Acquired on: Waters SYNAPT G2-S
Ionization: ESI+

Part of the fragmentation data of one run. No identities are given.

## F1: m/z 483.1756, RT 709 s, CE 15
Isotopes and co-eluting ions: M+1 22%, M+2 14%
86.061;15 150.120;12 232.188;11 309.006;13 428.827;12 430.438;12 433.109;11 460.909;16 483.171;100 483.182;38

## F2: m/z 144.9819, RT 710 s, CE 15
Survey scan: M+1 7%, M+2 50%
71.925;6 82.946;100 82.983;5 93.955;4 103.956;20 105.951;10 105.955;9 107.062;24 132.101;6 142.064;7

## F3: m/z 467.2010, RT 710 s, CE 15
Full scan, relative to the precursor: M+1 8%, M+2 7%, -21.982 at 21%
198.965;26 242.955;26 304.236;17 311.088;25 312.193;6 313.084;7 355.069;8 355.084;8 428.067;7 467.203;100

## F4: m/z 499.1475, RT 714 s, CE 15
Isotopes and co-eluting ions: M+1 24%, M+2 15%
96.928;6 119.135;13 126.972;6 139.988;8 385.158;7 387.017;7 453.376;17 475.205;10 499.148;100

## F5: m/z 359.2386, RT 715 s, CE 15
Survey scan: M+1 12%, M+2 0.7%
85.908;5 198.922;7 226.025;10 255.237;6 259.107;6 263.103;8 268.296;5 341.317;9 359.239;100

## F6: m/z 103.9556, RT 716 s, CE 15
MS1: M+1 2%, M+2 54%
53.005;87 57.016;81 57.065;87 58.904;48 63.086;48 65.883;57 81.098;100 83.915;87 86.054;71 92.927;67

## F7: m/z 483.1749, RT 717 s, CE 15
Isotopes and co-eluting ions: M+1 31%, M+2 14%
188.952;9 194.966;8 276.867;13 300.015;12 309.363;8 371.058;8 382.251;10 411.008;8 483.168;25 483.177;100

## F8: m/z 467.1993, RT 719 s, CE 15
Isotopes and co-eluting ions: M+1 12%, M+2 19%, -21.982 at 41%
91.987;13 93.071;11 198.960;8 242.953;17 302.089;9 311.089;40 312.093;11 353.086;9 428.208;16 467.205;100

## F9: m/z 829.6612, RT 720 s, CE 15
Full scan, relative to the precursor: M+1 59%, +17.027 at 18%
194.114;44 352.831;42 553.149;77 569.797;72 597.147;56 597.173;59 771.471;93 772.473;100 829.654;79 829.671;67

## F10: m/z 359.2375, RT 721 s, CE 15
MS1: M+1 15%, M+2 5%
57.892;12 182.969;17 192.120;12 196.112;19 256.158;15 274.228;18 277.182;18 316.200;23 319.862;18 359.240;100

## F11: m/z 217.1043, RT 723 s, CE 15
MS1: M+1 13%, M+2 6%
81.072;37 95.074;100 121.008;36 135.089;39 144.083;59 149.074;66 160.097;36 186.090;44 191.158;81 217.102;45

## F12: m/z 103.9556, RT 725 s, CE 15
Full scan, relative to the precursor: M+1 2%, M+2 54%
64.952;58 65.019;60 72.996;48 73.031;100 76.042;49 76.973;76 79.956;77 80.009;51 98.135;79 100.118;79

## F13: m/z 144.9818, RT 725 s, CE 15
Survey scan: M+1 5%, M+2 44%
66.041;25 79.042;29 97.030;22 103.956;100 104.993;28 105.955;27 119.057;37 127.056;33 132.056;31

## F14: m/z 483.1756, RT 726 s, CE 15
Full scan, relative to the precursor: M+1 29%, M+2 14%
270.860;8 272.082;10 281.206;9 301.116;12 305.832;9 323.396;14 346.903;8 390.044;20 445.223;10 483.175;100

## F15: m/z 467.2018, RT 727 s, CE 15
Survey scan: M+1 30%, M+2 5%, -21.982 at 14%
198.966;36 227.896;12 242.955;27 246.987;16 310.300;18 355.073;15 355.079;26 399.103;11 403.183;22 467.203;100

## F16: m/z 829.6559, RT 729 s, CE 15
122.924;42 331.664;30 347.118;36 355.833;24 407.017;34 635.396;24 654.972;23 771.453;24 773.463;27 829.656;100

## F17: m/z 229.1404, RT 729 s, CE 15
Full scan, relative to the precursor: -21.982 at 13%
117.055;50 129.044;69 137.093;63 151.158;62 173.087;58 177.136;59 185.091;60 198.106;50 199.080;50 204.071;100

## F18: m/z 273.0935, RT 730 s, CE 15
77.004;66 131.031;79 135.069;100 172.113;45 197.117;79 221.046;58 229.194;71

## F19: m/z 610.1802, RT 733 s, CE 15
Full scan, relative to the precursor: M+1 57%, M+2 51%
73.048;15 221.083;32 266.998;74 267.998;16 268.996;19 281.051;49 355.068;100 356.068;37 357.066;24 400.979;16

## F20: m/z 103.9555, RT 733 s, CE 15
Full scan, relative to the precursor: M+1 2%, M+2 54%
58.706;100 95.353;81 101.283;61

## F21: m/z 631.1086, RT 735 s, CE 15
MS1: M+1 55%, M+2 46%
190.908;9 200.131;12 274.870;8 283.263;11 411.082;9 507.797;11 521.049;9 528.374;8 588.499;13 631.107;100

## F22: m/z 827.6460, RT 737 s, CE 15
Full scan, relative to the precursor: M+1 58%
176.870;14 194.979;12 302.847;13 319.900;17 493.992;12 559.842;20 762.312;12 769.504;13 771.666;15 827.652;100

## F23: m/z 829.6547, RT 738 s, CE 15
112.898;21 272.229;18 384.172;16 576.891;19 605.071;25 649.233;35 738.482;15 824.354;17 826.143;26 829.653;100

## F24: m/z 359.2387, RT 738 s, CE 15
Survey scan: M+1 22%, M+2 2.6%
156.047;18 185.117;9 226.994;6 294.082;12 304.238;8 313.205;23 319.050;24 359.237;100

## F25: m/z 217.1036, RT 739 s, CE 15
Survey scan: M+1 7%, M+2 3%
93.045;100 121.054;35 134.071;36 145.088;59 146.083;52 149.071;39 155.084;49 176.109;59 188.107;79 202.135;37

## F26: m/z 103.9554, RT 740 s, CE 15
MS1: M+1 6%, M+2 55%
54.963;44 54.967;43 57.968;68 58.089;64 60.944;73 60.948;47 68.938;75 71.981;59 82.978;100 97.926;41

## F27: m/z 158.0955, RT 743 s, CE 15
89.039;10 112.108;17 115.055;8 116.060;13 134.069;17 146.093;12 147.078;8 158.096;100

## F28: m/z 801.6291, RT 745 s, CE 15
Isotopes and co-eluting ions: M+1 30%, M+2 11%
139.994;16 166.083;17 432.256;16 462.854;17 550.379;17 550.830;18 562.237;17 715.483;16 719.567;15 801.622;100

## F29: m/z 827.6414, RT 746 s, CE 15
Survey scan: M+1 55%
290.148;24 327.070;18 327.870;19 488.875;29 583.141;18 641.497;26 768.162;23 771.472;32 827.637;100 827.653;95

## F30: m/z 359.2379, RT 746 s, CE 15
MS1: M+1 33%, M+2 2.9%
180.959;7 190.062;13 219.103;8 226.019;8 246.086;7 249.145;8 282.826;11 315.135;8 349.943;15 359.242;100

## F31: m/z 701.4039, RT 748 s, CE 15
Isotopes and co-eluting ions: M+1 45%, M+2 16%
184.074;1 186.936;1 337.995;1 439.196;1 447.939;1 478.213;1 561.475;1 601.965;1 612.959;1 701.404;100

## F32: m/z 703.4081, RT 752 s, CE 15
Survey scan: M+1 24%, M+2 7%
149.038;97 284.913;100 295.958;97 347.022;82 356.915;61 371.104;61 503.437;79 607.381;67 663.433;67 703.402;70

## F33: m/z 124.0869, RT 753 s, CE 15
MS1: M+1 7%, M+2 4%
56.034;31 56.058;66 57.000;59 65.918;30 85.036;69 87.944;38 97.869;33 120.041;100 124.086;47 124.090;51

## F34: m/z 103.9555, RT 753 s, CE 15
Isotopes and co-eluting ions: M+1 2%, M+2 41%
82.621;100 91.649;81

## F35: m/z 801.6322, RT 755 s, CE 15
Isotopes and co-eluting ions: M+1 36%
107.065;6 203.016;5 310.790;6 400.880;6 411.852;10 446.877;11 609.677;6 652.992;5 729.071;6 801.634;100

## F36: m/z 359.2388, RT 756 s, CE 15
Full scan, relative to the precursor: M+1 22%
98.879;13 100.885;9 122.003;11 141.049;8 188.773;11 221.168;10 232.170;9 260.219;9 352.040;12 359.238;100

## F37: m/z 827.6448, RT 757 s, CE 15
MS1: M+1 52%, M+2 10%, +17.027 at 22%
201.936;14 258.895;14 289.811;12 332.984;19 357.963;13 557.494;17 594.199;15 778.024;12 810.538;15 827.650;100

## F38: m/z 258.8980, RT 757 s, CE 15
133.074;60 135.065;53 160.102;48 162.105;98 163.100;48 185.103;50 188.115;41 203.121;40 217.176;55 240.156;100

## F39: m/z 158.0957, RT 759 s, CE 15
117.059;27 118.062;47 121.079;31 143.071;43 145.072;39 156.077;21 158.097;100

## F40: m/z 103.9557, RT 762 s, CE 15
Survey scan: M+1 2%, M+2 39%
92.049;22 97.417;100

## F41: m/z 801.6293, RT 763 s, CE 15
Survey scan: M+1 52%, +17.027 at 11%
123.048;6 219.175;10 335.180;9 348.122;7 431.097;7 464.854;6 613.658;7 679.141;8 748.995;7 801.635;100

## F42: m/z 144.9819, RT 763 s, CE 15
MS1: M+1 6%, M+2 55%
82.065;53 103.959;70 107.061;100 121.010;61 133.076;48

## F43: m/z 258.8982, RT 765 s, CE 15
132.848;62 134.147;97 145.088;56 167.908;66 188.100;80 201.074;69 202.062;64 210.846;80 213.114;81 218.100;100

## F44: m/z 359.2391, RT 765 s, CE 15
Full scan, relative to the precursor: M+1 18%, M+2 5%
59.917;10 117.069;9 127.030;9 205.044;11 217.083;23 249.027;9 276.154;18 277.142;10 296.022;10 359.238;100

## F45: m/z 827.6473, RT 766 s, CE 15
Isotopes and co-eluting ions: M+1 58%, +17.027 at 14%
122.925;12 161.153;8 412.247;18 485.287;9 583.619;12 584.308;9 594.105;10 605.862;12 607.665;11 827.647;100

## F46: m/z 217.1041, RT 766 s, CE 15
104.058;80 150.036;43 158.090;53 162.111;43 163.033;47 173.085;88 178.074;100 187.011;55 200.118;47 202.120;69

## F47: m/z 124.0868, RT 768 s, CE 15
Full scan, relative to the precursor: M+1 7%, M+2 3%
59.030;66 61.075;46 64.033;37 67.042;56 84.062;70 86.887;41 90.930;38 91.865;75 96.902;95 124.090;100

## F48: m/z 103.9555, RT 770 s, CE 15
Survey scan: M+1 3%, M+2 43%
57.703;97 60.656;100

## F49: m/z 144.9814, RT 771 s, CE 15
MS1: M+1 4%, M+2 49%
94.064;39 103.956;100 107.062;45 115.130;18 121.074;15 121.964;45 133.062;17

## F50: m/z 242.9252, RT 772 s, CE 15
135.053;69 146.097;98 156.078;79 160.097;100 174.102;81 176.091;88 199.092;64 202.122;67 204.157;62 227.080;64

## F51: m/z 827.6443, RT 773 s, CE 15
66.045;24 215.841;25 260.924;22 329.112;25 463.841;25 510.933;23 647.481;26 704.614;27 827.636;100 827.653;58

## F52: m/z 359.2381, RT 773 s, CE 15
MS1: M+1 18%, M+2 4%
207.980;8 218.134;9 219.978;14 231.031;10 270.891;9 278.764;7 290.770;11 330.157;8 356.169;32 359.239;100

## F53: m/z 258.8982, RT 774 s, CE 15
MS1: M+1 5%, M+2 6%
120.063;39 124.088;100 137.085;54 147.102;44 157.075;42 173.093;54 178.799;37 189.092;49 200.117;32 222.172;52

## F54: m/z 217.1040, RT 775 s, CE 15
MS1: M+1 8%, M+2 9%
72.028;52 116.061;79 117.056;64 131.068;48 149.106;97 159.107;97 161.133;100 163.034;61 182.071;82 203.139;58

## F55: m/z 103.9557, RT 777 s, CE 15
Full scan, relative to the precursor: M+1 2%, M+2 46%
99.539;100

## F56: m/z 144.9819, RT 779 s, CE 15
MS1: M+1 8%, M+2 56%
59.993;40 91.122;34 103.958;64 105.069;68 105.952;100 116.058;36 128.052;39 132.056;80 132.081;55

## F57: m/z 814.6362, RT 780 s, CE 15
171.066;40 186.899;52 296.224;100 411.117;39 470.033;27 555.351;32 618.698;29 755.472;41 755.492;29 814.639;53

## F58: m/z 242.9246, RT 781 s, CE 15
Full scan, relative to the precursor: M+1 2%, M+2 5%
53.069;67 55.947;78 58.057;85 92.992;92 147.096;90 191.223;100 194.113;84 216.150;78 226.775;84 240.178;82

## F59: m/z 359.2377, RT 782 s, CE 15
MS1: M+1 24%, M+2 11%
69.919;8 129.022;9 143.086;9 177.086;9 202.794;13 214.094;7 245.296;9 250.803;12 284.248;10 359.238;100

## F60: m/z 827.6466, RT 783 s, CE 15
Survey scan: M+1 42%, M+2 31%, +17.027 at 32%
274.869;16 407.893;20 407.974;19 464.367;19 482.284;17 527.861;18 535.672;23 572.470;24 648.736;18 827.652;100
